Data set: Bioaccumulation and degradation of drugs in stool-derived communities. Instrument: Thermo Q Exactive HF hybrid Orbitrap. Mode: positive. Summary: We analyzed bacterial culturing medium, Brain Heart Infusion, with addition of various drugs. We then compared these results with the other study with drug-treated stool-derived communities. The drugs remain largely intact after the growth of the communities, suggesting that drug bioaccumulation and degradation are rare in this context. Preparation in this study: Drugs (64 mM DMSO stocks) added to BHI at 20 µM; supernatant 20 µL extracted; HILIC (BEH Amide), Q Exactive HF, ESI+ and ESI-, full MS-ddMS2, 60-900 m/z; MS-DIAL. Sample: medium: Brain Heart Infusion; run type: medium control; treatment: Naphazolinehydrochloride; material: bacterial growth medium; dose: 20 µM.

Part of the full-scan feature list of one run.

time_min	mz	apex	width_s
2.11	443.2502	1.6e6	2
2.11	576.3504	1.5e6	2
2.11	256.2019	1.4e6	2
2.11	449.2739	1.3e6	2
2.11	207.1239	7.3e5	2
2.11	134.1176	5.5e5	3
2.12	562.3351	2.0e6	2
2.12	82.0536	1.3e6	2
2.12	335.0439	1.3e6	5
2.12	273.0745	7.0e5	2
2.12	247.1289	6.6e5	5
2.12	482.2976	6.2e5	2
2.12	293.2334	5.6e5	2
2.12	226.1183	5.4e5	3
2.12	394.2337	4.8e5	4
2.12	217.1082	4.2e5	5
2.12	69.7058	4.0e5	4
2.12	429.2348	3.6e5	7
2.12	560.2829	3.6e5	4
2.13	238.1915	3.4e6	2
2.13	150.0775	1.4e6	2
2.13	282.1925	1.3e6	2
2.13	649.3324	1.3e6	3
2.13	431.2319	1.2e6	5
2.13	350.2072	1.1e6	2
2.13	225.1234	1.0e6	4
2.13	694.4139	9.8e5	2
2.13	287.1712	9.6e5	2
2.13	314.1788	9.5e5	3
2.13	386.2761	9.1e5	5
2.13	233.1033	7.9e5	2
2.13	69.7046	7.6e5	4
2.13	544.3137	6.9e5	2
2.13	400.2919	6.1e5	4
2.13	387.2605	5.7e5	3
2.13	459.2632	5.5e5	6
2.13	589.3440	5.1e5	2
2.13	156.8352	4.6e5	3
2.13	419.3153	4.0e5	3
2.13	330.2291	3.9e5	4
2.13	357.2285	4.4e6	2
2.13	140.0898	4.2e6	2
2.13	195.1606	3.5e6	2
2.13	169.0972	3.0e6	2
2.13	344.1818	1.7e6	2
2.13	164.1363	7.6e5	76
2.13	282.1817	6.5e5	3
2.13	149.0234	5.4e5	25
2.13	665.3055	4.9e5	4
2.13	211.1232	3.5e5	3
2.14	324.1456	3.7e6	2
2.14	83.0496	3.3e6	2
2.14	297.1268	2.9e6	3
2.14	207.1130	1.4e6	3
2.14	67.5474	8.8e5	2
2.14	790.4133	8.6e5	6
2.14	364.2234	6.7e5	2
2.14	137.0710	6.6e5	2
2.14	176.0818	6.0e5	2
2.14	67.5485	5.9e5	2
2.14	275.1057	5.4e5	2
2.15	224.1758	2.7e6	2
2.15	183.1129	2.3e6	2
2.15	329.2267	1.8e6	7
2.15	528.2487	1.6e6	3
2.15	754.4507	9.2e5	3
2.15	214.1073	8.1e5	3
2.15	130.0976	7.9e5	4
2.15	396.2243	7.0e5	2
2.15	196.1162	6.7e5	6
2.15	273.1449	5.8e5	3
2.15	98.0716	4.7e5	2
2.15	158.1539	3.5e5	2
2.15	294.1674	1.8e6	2
2.15	209.1286	1.2e6	6
2.15	202.1551	1.1e6	3
2.15	550.3356	1.1e6	2
2.15	479.2868	7.9e5	3
2.15	346.1610	7.8e5	2
2.15	217.1545	7.4e5	3
2.15	680.3984	7.3e5	2
2.15	497.3454	6.5e5	4
2.16	293.1723	4.2e6	2
2.16	725.3985	4.0e6	2
2.16	257.1009	2.3e6	2
2.16	117.1025	1.5e6	2
2.16	76.0762	1.5e6	3
2.16	234.1122	1.3e6	2
2.16	513.2685	1.1e6	2
2.16	673.4036	9.4e5	2
2.16	273.0744	8.7e5	2
2.16	549.3397	8.6e5	2
2.16	82.0538	7.9e5	2
2.16	529.2420	7.3e5	2
2.16	253.1185	6.9e5	4
2.16	273.2176	5.4e5	2
2.16	238.1268	4.8e5	4
2.17	235.0562	2.0e6	2
2.17	235.0488	1.6e6	2
2.17	374.2760	9.1e5	2
